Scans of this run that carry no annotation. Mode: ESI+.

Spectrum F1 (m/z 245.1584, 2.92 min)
[171.1012,999], [125.0962,943], [189.1123,664], [227.1279,652], [126.1004,189], [107.0855,136], [143.1059,130], [228.1299,126], [190.1145,118], [97.1017,106], [219.0907,100], [173.1058,88], [209.1161,82], [153.0909,80], [172.1040,80], [135.0794,74], [181.1203,72], [164.9828,70]

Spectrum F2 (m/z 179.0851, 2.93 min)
[147.0443,999], [161.0584,430], [163.1333,386], [162.0658,207], [119.0512,200], [107.0697,181], [137.0615,152], [123.0476,99], [133.0617,90], [148.0482,87], [118.0414,73], [120.0512,73], [105.0668,64], [135.0786,64], [177.0904,62], [160.9953,60], [146.1261,57], [102.1302,55]

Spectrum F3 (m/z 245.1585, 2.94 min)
[189.1109,999], [171.1008,979], [125.0963,731], [227.1284,625], [143.1076,152], [135.0784,128], [153.0907,123], [107.0852,95], [136.0856,90], [172.1069,90], [223.0888,86], [219.0873,84], [228.1319,84], [149.0971,81], [190.1153,81], [109.1034,73], [97.1017,68], [238.0925,68]

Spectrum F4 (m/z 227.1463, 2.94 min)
[209.1541,999], [151.1111,736], [191.1444,569], [173.1324,550], [109.1008,384], [125.0956,347], [167.1435,264], [123.0796,222], [131.0878,213], [105.0345,203], [134.1035,194], [183.0995,190], [140.1158,185], [158.9959,185], [211.1596,185], [133.1031,171], [127.0752,167], [119.0852,162]

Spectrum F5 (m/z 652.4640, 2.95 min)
[635.3842,999], [337.1054,671], [177.1097,356], [636.3925,324], [393.1902,277], [285.1302,235], [338.1066,191], [265.1641,165], [309.1741,150], [369.2258,150], [339.1087,143], [134.0901,140], [637.3849,137], [321.1317,124], [394.1925,124], [133.0843,121], [221.1380,115], [365.1458,105]

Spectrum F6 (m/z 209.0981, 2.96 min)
[177.0541,999], [191.0706,576], [149.0597,246], [145.0280,206], [121.0639,183], [181.0857,123], [131.0484,101], [147.0443,99], [103.0529,95], [194.0541,87], [133.1005,86], [153.0556,82], [165.0548,79], [166.0649,77], [119.0499,65], [149.0930,63], [178.0577,63], [105.0342,60]

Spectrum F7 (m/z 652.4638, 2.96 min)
[337.1053,999], [635.3843,935], [338.1065,422], [636.3840,276], [133.0845,227], [309.1696,185], [637.3865,175], [307.1541,140], [105.0684,115], [339.1198,115], [279.1237,98], [366.1428,98], [530.4130,98], [322.1313,94], [385.9114,94], [532.3103,94], [467.6515,91], [614.8121,91]

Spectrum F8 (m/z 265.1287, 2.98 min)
[173.0600,999], [205.0857,867], [190.0617,592], [217.0844,456], [115.0549,415], [174.0645,256], [191.0665,256], [209.1150,249], [145.0630,241], [203.0670,241], [131.0478,200], [147.0473,192], [130.0443,181], [235.0988,166], [263.1196,166], [223.0944,158], [149.0970,151], [156.0603,147]

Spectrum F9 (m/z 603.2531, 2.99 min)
[331.1148,999], [197.0783,963], [205.0874,612], [600.2006,549], [600.6988,432], [365.1395,414], [167.0720,351], [209.0738,351], [291.1203,324], [261.1102,297], [401.1609,288], [375.1413,279], [137.0586,261], [206.0865,261], [207.0950,252], [127.0537,243], [337.1018,243], [436.1826,243]

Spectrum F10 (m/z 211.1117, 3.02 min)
[150.0648,999], [149.0620,763], [177.0543,722], [209.1527,708], [167.0715,680], [125.0937,610], [209.0783,597], [121.0669,472], [107.0874,416], [191.0624,389], [125.0626,375], [169.0892,375], [179.9133,375], [170.0908,361], [202.0863,361], [91.0573,347], [171.0437,347], [155.0645,333]

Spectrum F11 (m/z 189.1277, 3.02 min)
[125.0962,999], [171.1022,461], [153.0907,199], [126.0987,187], [107.0881,179], [97.1021,175], [143.1063,163], [172.1062,97], [98.1069,58], [121.9780,48]

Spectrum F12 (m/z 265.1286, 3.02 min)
[173.0607,999], [249.1486,774], [209.1192,737], [217.0842,724], [263.1216,712], [191.1086,699], [205.0841,674], [123.0806,574], [207.0999,500], [190.0603,487], [223.0907,450], [175.0705,400], [119.0841,387], [145.0665,387], [222.9927,375], [197.0477,362], [107.0877,350], [114.9310,337]

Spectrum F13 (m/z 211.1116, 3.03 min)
[149.0595,999], [135.1171,446], [209.0807,366], [105.0345,286], [167.1071,286], [137.0965,273], [177.0558,273], [153.0909,253], [209.1141,253], [191.1066,246], [149.0954,233], [93.0691,226], [191.1396,213], [128.0776,193], [133.0990,193], [167.0679,187], [193.0863,187], [109.1015,166]

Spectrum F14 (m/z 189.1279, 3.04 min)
[125.0956,999], [171.1019,575], [107.0862,265], [97.1010,192], [126.0996,164], [135.0798,115], [153.0905,115], [143.1063,89], [172.1062,80], [115.0525,62], [117.0731,53], [173.1328,50], [181.9511,42]

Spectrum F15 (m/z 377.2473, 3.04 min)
[189.1116,999], [171.1017,755], [190.1158,128], [172.1032,124], [125.0973,98], [107.0841,66], [180.0760,65], [179.0675,60], [141.0928,51], [375.1520,47], [366.1198,41]

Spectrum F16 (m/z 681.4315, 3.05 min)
[365.1367,999], [337.1049,485], [143.1169,357], [366.1393,321], [338.1078,184], [129.1033,164], [307.1543,143], [228.1359,136], [390.2332,136], [204.1330,129], [186.1244,110], [526.3309,97], [581.3527,80], [395.2031,78], [171.1119,77], [345.1369,72], [367.1421,72], [187.1054,68]

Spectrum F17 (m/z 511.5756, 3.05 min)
[204.1315,999], [143.1186,674], [129.1014,523], [390.2291,403], [171.1122,379], [141.1023,331], [186.1234,301], [252.1344,295], [309.1940,295], [344.1919,283], [470.9238,253], [337.0989,247], [243.1388,241], [506.7855,241], [413.2433,235], [229.1216,229], [433.2500,223], [427.1839,217]

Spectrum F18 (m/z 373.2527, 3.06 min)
[211.1691,999], [193.1589,299], [109.1013,281], [175.1469,252], [135.1167,211], [212.1708,204], [119.0862,130], [120.0880,68], [185.1176,68], [133.1029,66], [160.1316,66], [191.1403,65], [105.0336,63], [123.0804,63], [137.0954,62], [136.1229,60], [105.0712,59], [121.1041,54]

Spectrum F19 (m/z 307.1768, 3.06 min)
[305.1324,999], [289.1459,351], [186.0453,319], [227.0515,298], [273.1490,298], [240.0639,287], [183.0710,276], [163.1236,266], [257.0600,266], [147.0791,255], [152.0905,255], [249.1244,255], [250.1139,255], [283.9102,255], [88.8716,244], [117.0013,244], [137.1008,244], [162.0740,244]

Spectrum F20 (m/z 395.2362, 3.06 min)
[393.1883,999], [308.1481,697], [189.0780,674], [191.1010,674], [294.1140,674], [324.0965,674], [375.1358,674], [179.0049,650], [177.0975,604], [187.0821,604], [127.0738,581], [207.1111,581], [257.1397,581], [384.1437,581], [317.2029,557], [197.0809,534], [209.1533,534], [283.0934,534]

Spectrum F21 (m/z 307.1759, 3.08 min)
[305.1337,999], [234.1069,446], [223.1381,415], [289.1343,415], [252.0673,400], [181.0377,384], [220.1221,384], [103.0725,369], [105.0337,369], [201.0813,369], [222.1206,369], [261.1534,369], [143.0681,353], [214.0817,353], [231.0627,353], [291.1510,353], [169.1146,338], [215.1215,338]

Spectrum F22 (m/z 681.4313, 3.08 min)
[365.1356,999], [337.1037,442], [366.1392,373], [338.1073,148], [186.1249,84], [129.1026,77], [367.1386,68], [395.2117,67], [163.0780,59], [369.2153,57], [368.1440,51], [356.2270,49], [337.1642,48], [431.1629,45], [165.0950,43], [253.0910,43], [507.2590,43], [406.7446,42]

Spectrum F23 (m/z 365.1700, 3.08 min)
[133.0852,999], [309.1735,890], [243.0953,739], [363.1721,671], [102.0658,465], [231.1352,438], [338.1439,424], [168.1051,383], [305.1472,383], [169.0293,356], [212.1718,356], [123.1180,342], [181.1207,342], [185.9202,342], [289.0849,315], [292.2044,315], [363.1272,315], [181.0538,301]

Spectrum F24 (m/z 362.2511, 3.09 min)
[163.0750,999], [164.0794,257], [105.0334,240], [133.0863,232], [155.0985,192], [221.1391,190], [177.1121,182], [243.1567,120], [340.2129,115], [343.1559,110], [167.0696,97], [222.1355,82], [244.1477,80], [99.0474,72], [77.9712,70], [102.0718,70], [153.0533,70], [223.1293,70]

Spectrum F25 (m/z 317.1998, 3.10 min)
[149.0602,999], [107.0485,379], [105.0342,341], [150.0640,153], [133.0652,147], [134.0670,126], [315.1324,109], [202.1004,102], [298.1755,99], [315.0746,99], [236.1526,89], [259.1077,89], [123.0850,85], [207.0598,85], [212.0416,82], [213.0939,82], [229.0724,82], [262.0346,82]

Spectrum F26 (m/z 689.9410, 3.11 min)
[687.8730,999], [688.1302,868], [687.3517,525], [688.3773,496], [181.0478,452], [347.1417,394], [351.1751,372], [353.1952,321], [602.3269,306], [337.1906,292], [415.1724,292], [566.2139,285], [357.1294,277], [167.0680,270], [245.0753,270], [590.3523,270], [343.1025,263], [350.1767,255]

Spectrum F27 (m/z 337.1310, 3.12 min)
[335.1805,999], [283.1674,494], [335.1398,462], [319.1870,398], [179.1116,333], [247.1422,322], [127.1098,290], [231.1414,279], [291.0807,279], [160.9927,269], [175.0820,269], [245.1490,269], [285.1447,269], [306.0927,269], [318.8851,269], [121.0597,258], [209.0788,258], [213.1084,258]

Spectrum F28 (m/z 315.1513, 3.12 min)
[149.0591,999], [105.0345,292], [106.0366,164], [313.1541,107], [281.1827,82], [219.0998,74], [159.0812,72], [137.0283,69], [217.0739,67], [123.0431,64], [133.1044,62], [185.0686,62], [95.0443,59], [131.0878,59], [135.0508,59], [237.1041,59], [282.1836,59], [283.0864,59]

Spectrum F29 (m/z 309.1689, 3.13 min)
[291.1342,999], [307.1523,604], [292.1392,128], [293.1699,84], [153.0927,49], [209.1184,47], [275.1947,42]

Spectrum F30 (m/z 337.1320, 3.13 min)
[335.1838,999], [295.0560,641], [335.1054,641], [283.1539,611], [301.1655,537], [265.1365,432], [317.1725,432], [197.0895,417], [188.9743,388], [209.1028,373], [235.0692,373], [136.0461,358], [203.1532,358], [246.0712,358], [125.0981,343], [179.1088,343], [209.0069,343], [104.0599,328]

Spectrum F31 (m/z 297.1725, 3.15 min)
[133.0650,999], [107.0487,804], [257.2479,310], [135.0807,220], [191.1063,218], [105.0695,204], [134.0677,167], [177.0914,127], [103.0546,109], [161.1349,104], [275.2546,100], [179.1049,93], [243.1700,76], [119.0844,74], [261.1481,72], [128.0709,70], [95.0849,65], [211.1319,65]

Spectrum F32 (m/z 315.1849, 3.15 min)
[107.0493,999], [133.0641,637], [149.0596,516], [105.0337,184], [105.0697,122], [150.0621,122], [177.0917,105], [108.0524,92], [191.1057,85], [134.0676,71], [151.0397,60], [203.1050,60], [297.1513,54], [298.2166,50], [121.0663,45], [299.1492,45], [115.0542,44]

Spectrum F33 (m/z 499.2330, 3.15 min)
[496.1714,999], [337.1050,981], [181.0511,890], [497.3034,854], [151.0367,836], [496.6858,781], [98.9757,690], [259.1171,563], [481.2621,545], [415.6625,527], [497.1745,527], [204.0751,509], [467.5222,509], [342.2105,490], [117.0658,472], [185.1592,472], [353.1053,472], [435.1311,472]

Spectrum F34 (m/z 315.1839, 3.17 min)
[149.0588,999], [107.0495,629], [133.0646,426], [105.0335,345], [295.1320,249], [237.0896,224], [191.1054,114], [109.0633,112], [218.0827,102], [192.1112,93], [199.0778,91], [263.1691,91], [238.0924,88], [106.0345,84], [241.0880,84], [210.1121,75], [232.1157,70], [298.2121,68]

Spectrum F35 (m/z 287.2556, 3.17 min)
[184.1694,999], [185.1698,159], [285.2800,145], [215.0224,131], [91.0592,103], [269.2346,92], [151.0186,89], [165.0976,89], [200.0677,89], [93.0756,85], [139.0564,81], [127.1127,78], [133.0642,78], [197.0393,78], [205.1161,78], [228.1375,78], [243.0895,78], [266.1346,78]

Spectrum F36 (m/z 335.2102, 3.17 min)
[149.0581,999], [150.0624,885], [205.0848,863], [135.0831,817], [333.1854,704], [333.1625,658], [198.1544,590], [241.1436,590], [302.9943,567], [318.0725,567], [231.1262,545], [251.0583,545], [281.0335,545], [315.1928,545], [333.1176,545], [125.0959,500], [189.0263,500], [248.1215,500]

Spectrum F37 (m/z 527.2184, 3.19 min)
[181.0496,999], [185.0808,204], [343.1031,200], [153.0551,135], [325.0915,132], [182.0525,104], [199.0602,92], [125.0594,75], [154.0618,63], [140.0472,44]

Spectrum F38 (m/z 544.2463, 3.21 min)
[181.0498,999], [337.1044,755], [343.1025,386], [185.0818,248], [153.0556,165], [338.1118,164], [125.0591,129], [199.0587,106], [182.0514,105], [233.0763,89], [227.0937,78], [333.1649,75], [133.0872,73], [183.0686,70], [186.0846,65], [345.1115,65], [344.1020,64], [171.0671,60]

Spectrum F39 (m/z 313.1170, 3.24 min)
[149.0609,999], [151.0394,318], [311.1799,255], [105.0332,230], [295.0792,116], [165.0713,113], [147.1178,111], [169.0487,111], [150.0636,105], [132.0981,86], [279.1399,86], [169.1172,83], [297.1516,80], [133.0676,77], [201.9846,77], [171.1139,75], [121.0684,72], [269.1139,72]

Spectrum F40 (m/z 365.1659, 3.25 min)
[363.1754,999], [195.1001,639], [105.0317,519], [247.0905,493], [309.1686,426], [155.1140,373], [115.0547,346], [140.1511,346], [291.1994,346], [201.1124,333], [223.0818,333], [258.1452,333], [277.1309,333], [293.2080,333], [295.1859,320], [122.0592,306], [141.0918,306], [190.1405,306]

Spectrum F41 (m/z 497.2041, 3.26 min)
[151.0388,999], [185.0781,371], [313.0897,280], [169.0498,215], [295.0812,156], [125.0616,136], [152.0427,86], [314.0934,80], [153.0519,79], [154.0610,74], [267.1396,63], [495.2530,63], [338.1059,60], [281.1367,52], [289.1395,46], [495.2855,46], [201.0869,43], [130.0993,41]

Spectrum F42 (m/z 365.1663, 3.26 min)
[309.1638,999], [363.1761,982], [363.1434,711], [195.0927,593], [167.0666,576], [191.1039,576], [270.2369,474], [329.0693,457], [264.0821,440], [269.1561,440], [284.1952,440], [301.0928,440], [217.1207,423], [95.0481,406], [184.0327,406], [223.1310,406], [95.0869,389], [105.0296,389]

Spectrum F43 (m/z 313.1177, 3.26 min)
[149.0601,999], [105.0330,324], [150.0626,154], [229.0702,93], [295.1914,93], [152.0391,90], [267.1701,85], [311.1502,85], [151.0422,83], [176.1516,71], [169.0489,68], [202.0551,66], [245.0524,66], [228.0954,63], [105.0724,61], [173.0988,61], [216.9742,61], [217.0797,61]

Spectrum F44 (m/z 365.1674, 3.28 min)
[309.1648,999], [363.1788,879], [251.1269,659], [225.0429,505], [195.1001,417], [269.1790,395], [167.0690,373], [291.1586,373], [349.1776,373], [135.0780,340], [211.0901,318], [345.2553,307], [161.0733,296], [203.0908,296], [204.0894,296], [238.1795,285], [267.1604,285], [109.1089,274]

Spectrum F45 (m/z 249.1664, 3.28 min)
[247.0837,999], [167.1054,791], [189.0754,562], [225.0638,541], [239.0855,541], [125.0902,521], [191.1039,521], [182.0825,500], [189.1328,500], [197.1313,500], [95.0850,479], [105.0316,479], [153.0951,479], [125.0581,458], [147.1153,458], [232.1216,458], [91.0554,437], [124.1171,437]

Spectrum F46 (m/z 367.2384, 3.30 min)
[365.1346,999], [251.1263,182], [365.1926,72], [310.1654,52], [309.1669,47], [167.0722,43], [265.1410,43]

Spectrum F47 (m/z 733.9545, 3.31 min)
[579.2870,999], [503.7848,704], [480.2132,685], [110.0721,590], [352.1598,552], [495.7602,552], [636.8350,533], [187.1096,495], [328.1951,495], [447.7511,476], [539.7662,466], [365.1873,428], [397.2237,428], [461.2422,409], [461.7477,400], [619.3319,390], [185.1590,381], [732.3723,381]

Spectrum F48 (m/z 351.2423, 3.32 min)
[333.2022,999], [349.1989,578], [235.0937,486], [249.1091,355], [209.0788,342], [341.1010,342], [237.0518,329], [315.1753,329], [179.1329,315], [226.1151,315], [319.1977,315], [105.0338,302], [121.1013,302], [191.1123,302], [207.0742,302], [236.1100,302], [203.9845,289], [260.1393,289]

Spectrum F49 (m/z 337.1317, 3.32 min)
[335.1857,999], [137.0963,330], [183.0632,281], [221.0863,271], [239.0580,252], [123.1137,242], [268.0778,233], [129.0697,223], [131.0445,223], [124.9937,213], [195.1073,213], [252.0170,213], [279.1127,213], [299.0551,213], [319.1515,204], [175.0979,194], [207.0656,194], [243.1361,194]

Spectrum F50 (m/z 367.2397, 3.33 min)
[365.1352,999], [251.1270,126], [365.1948,118], [309.1667,69], [291.1565,45]

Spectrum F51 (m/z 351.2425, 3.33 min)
[349.1971,999], [349.1651,629], [235.0956,565], [293.1333,543], [237.1048,391], [333.1661,380], [251.1245,369], [234.1192,337], [263.0752,326], [259.0949,315], [137.0544,304], [212.1083,304], [285.2186,293], [252.0580,282], [147.0841,271], [155.1091,271], [212.1343,271], [332.1314,271]

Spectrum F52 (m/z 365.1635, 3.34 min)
[251.1232,999], [167.0700,443], [309.1677,412], [363.1870,412], [291.1502,340], [309.2090,330], [328.2291,299], [115.0441,278], [283.0436,278], [290.2503,278], [131.0127,268], [173.1303,268], [219.8303,268], [307.1366,268], [313.2033,268], [149.0582,257], [349.2036,257], [133.0963,247]

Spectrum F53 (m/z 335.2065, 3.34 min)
[106.0386,999], [149.0606,557], [150.0622,557], [301.1009,540], [238.1704,508], [313.0941,491], [333.1695,442], [245.1242,426], [304.1202,426], [167.0320,409], [199.0314,409], [299.1927,409], [109.0986,393], [214.0556,393], [275.1684,393], [151.0993,377], [158.1422,377], [295.1059,377]

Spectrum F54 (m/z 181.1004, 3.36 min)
[105.0336,999], [123.0445,293], [106.0376,227], [163.0758,147], [179.1116,103], [124.0488,95], [135.0840,79], [142.0617,66], [151.0675,55], [127.0089,53], [167.0638,53], [137.0544,51], [141.9646,51], [148.0598,51], [136.0832,48], [176.9839,46], [119.0338,44], [149.0558,44]

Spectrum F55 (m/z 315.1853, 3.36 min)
[279.1378,999], [149.0596,721], [211.0750,300], [105.0338,279], [280.1403,194], [225.0909,163], [153.0677,102], [237.0865,102], [132.0547,87], [150.0659,84], [212.0744,73], [131.0517,70], [255.1077,67], [241.0851,65], [107.0507,59], [107.0853,58], [106.0333,56], [190.0692,48]

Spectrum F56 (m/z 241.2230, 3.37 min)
[163.0740,999], [105.0325,718], [123.1128,671], [207.1361,625], [221.1567,562], [223.1356,562], [224.1373,562], [203.0650,547], [239.0872,547], [239.1227,515], [181.1230,421], [125.1338,406], [185.1160,390], [95.0878,375], [121.1040,375], [133.0979,375], [142.9779,375], [209.0724,375]

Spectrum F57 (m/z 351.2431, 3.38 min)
[307.1429,999], [155.0398,707], [333.2035,527], [235.0906,472], [271.1176,472], [349.2044,458], [349.1597,444], [308.1474,430], [117.0358,375], [191.0537,375], [105.0725,361], [165.1002,347], [267.1086,347], [144.0831,333], [231.1686,333], [308.0298,333], [329.1417,333], [133.1009,319]

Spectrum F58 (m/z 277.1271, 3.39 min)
[275.2048,999], [261.1408,702], [195.1379,680], [205.0849,616], [163.0248,595], [197.1120,574], [155.0349,553], [230.0908,553], [139.1151,532], [105.0356,510], [107.0936,489], [109.0987,489], [208.1685,489], [260.1650,468], [97.0297,446], [125.0560,446], [153.0534,446], [162.1375,446]

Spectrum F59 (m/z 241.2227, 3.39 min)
[239.1235,999], [163.0744,982], [239.0941,844], [201.1141,775], [99.0435,637], [173.0492,620], [239.1621,603], [209.1548,586], [225.1506,586], [214.0906,551], [201.0871,534], [218.1005,482], [229.0908,465], [124.0818,448], [157.0466,448], [123.1172,431], [143.1111,431], [171.0828,431]

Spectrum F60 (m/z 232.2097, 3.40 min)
[171.1380,999], [215.0725,445], [225.0819,176], [115.0547,170], [103.0525,148], [104.0783,143], [149.0995,143], [223.1087,143], [169.0915,137], [230.0455,137], [133.0632,132], [142.0760,132], [145.1016,132], [155.0349,132], [214.1759,132], [222.1060,132], [111.0783,126], [119.0577,126]

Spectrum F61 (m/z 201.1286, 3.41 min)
[129.0555,999], [111.0441,955], [101.0603,916], [137.0998,223], [130.0612,144], [183.1004,140], [112.0479,118], [155.0361,118], [165.0892,112], [160.0507,102], [117.0574,86], [141.0919,86], [169.0897,86], [170.0624,86], [141.0730,83], [147.0638,83], [147.1203,83], [143.1016,80]

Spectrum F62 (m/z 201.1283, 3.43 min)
[129.0546,999], [111.0432,782], [101.0595,253], [147.0667,122], [130.0551,116], [183.1012,107], [199.0960,86], [188.0736,83], [112.0478,80], [142.0760,80], [114.9759,77], [159.0637,74], [184.9619,74], [184.1095,71], [139.1268,68], [140.0476,68], [181.9834,68], [96.9612,65]

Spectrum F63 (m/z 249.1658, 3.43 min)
[231.1385,999], [137.1313,928], [159.0798,892], [217.0916,892], [105.0317,821], [161.0609,821], [209.1019,821], [109.0966,785], [113.9612,749], [191.1013,749], [211.0816,749], [229.0395,749], [99.0455,714], [135.0809,714], [187.9973,714], [247.1272,714], [152.0907,678], [164.0571,678]

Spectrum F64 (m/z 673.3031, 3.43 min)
[181.0492,999], [343.1033,358], [182.0510,202], [199.0602,182], [331.1543,176], [313.0917,170], [344.1052,136], [137.0590,109], [343.1582,109], [163.0757,78], [332.1568,76], [345.1052,70], [201.1294,64], [325.0953,62], [193.1006,59], [315.0941,59], [151.0391,53], [165.1017,52]

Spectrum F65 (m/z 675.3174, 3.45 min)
[151.0397,999], [313.0925,670], [152.0424,144], [314.0944,129], [169.0506,126], [181.0487,120], [365.1364,112], [327.1592,93], [337.1055,93], [137.0588,69], [295.0788,62], [343.1010,47], [125.0605,45], [149.0639,45], [295.1321,41]

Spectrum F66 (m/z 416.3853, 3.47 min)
[233.0843,999], [181.0530,949], [400.3056,849], [98.0976,824], [260.1827,774], [315.1328,724], [132.0753,699], [374.7450,699], [195.0573,674], [125.1160,649], [286.6945,649], [361.2290,649], [224.1611,624], [273.2293,624], [358.1070,624], [359.1763,624], [362.2311,624], [399.2743,624]

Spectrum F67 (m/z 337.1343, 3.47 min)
[335.1842,999], [149.0582,427], [286.1394,302], [114.0546,291], [193.1267,291], [208.0366,281], [250.1268,281], [155.0249,271], [279.1211,271], [219.0714,260], [249.1624,260], [296.0406,260], [335.2328,260], [195.1017,250], [99.0811,239], [216.0645,239], [267.1541,239], [335.1515,239]

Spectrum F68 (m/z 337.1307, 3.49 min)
[335.1810,999], [335.2221,257], [187.0199,207], [276.2249,207], [105.0690,171], [249.1436,171], [270.0574,171], [118.9471,164], [165.0645,164], [193.1157,164], [245.1180,164], [293.0946,164], [119.0844,157], [256.1114,157], [159.0386,150], [299.1686,150], [319.1658,150], [108.0814,143]

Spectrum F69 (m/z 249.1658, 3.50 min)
[247.0878,999], [145.0512,595], [211.0663,595], [227.0997,576], [166.0724,519], [231.0991,519], [137.0917,480], [98.9743,461], [162.0742,442], [174.0864,442], [234.8895,442], [217.0827,423], [199.0707,403], [200.0987,403], [247.1454,403], [139.1103,384], [141.0233,384], [159.0987,384]

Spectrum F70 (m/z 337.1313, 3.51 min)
[335.1805,999], [181.0876,336], [335.1485,287], [151.0944,246], [265.0977,237], [141.9859,229], [167.1058,221], [113.0990,213], [224.1373,213], [279.0971,213], [117.0035,205], [227.0758,205], [256.1049,205], [239.0549,197], [245.1646,197], [152.0711,188], [197.0840,188], [219.8656,188]

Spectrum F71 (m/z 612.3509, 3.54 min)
[283.1693,999], [307.1706,570], [107.0499,408], [284.1752,405], [301.1808,213], [349.1774,176], [295.0991,168], [361.1820,163], [133.0486,160], [362.1842,149], [410.2086,149], [237.0873,120], [379.1953,120], [189.1296,115], [231.0191,109], [150.0774,107], [365.1311,107], [338.1035,104]

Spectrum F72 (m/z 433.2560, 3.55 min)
[307.1681,999], [107.0494,390], [361.1785,294], [131.0496,196], [187.1115,188], [308.1707,188], [349.1803,185], [147.0818,153], [203.0708,120], [121.0640,107], [133.0635,100], [379.1896,96], [159.0797,95], [149.0581,92], [173.0953,85], [213.1279,85], [189.1301,79], [305.1525,78]

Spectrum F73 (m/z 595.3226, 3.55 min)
[307.1703,999], [349.1789,653], [283.1685,621], [295.0988,448], [131.0487,437], [107.0486,362], [361.1762,303], [308.1739,299], [325.1810,260], [373.1802,256], [427.2039,256], [331.1676,244], [362.1782,232], [108.0535,212], [115.0392,208], [173.0602,197], [365.1297,193], [259.0779,189]

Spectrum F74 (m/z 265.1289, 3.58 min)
[205.0860,999], [173.0601,679], [217.0864,512], [190.0629,397], [235.1006,215], [203.0693,210], [206.0870,208], [115.0533,205], [145.0650,189], [219.1036,159], [130.0423,134], [191.0680,118], [223.0937,108], [128.0584,99], [117.0691,97], [146.0683,95], [157.0549,95], [123.0762,88]

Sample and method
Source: Homo sapiens
Mass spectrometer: maXis
Study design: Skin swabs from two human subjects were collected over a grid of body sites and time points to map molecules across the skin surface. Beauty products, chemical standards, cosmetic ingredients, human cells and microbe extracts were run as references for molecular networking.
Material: skin swab
Data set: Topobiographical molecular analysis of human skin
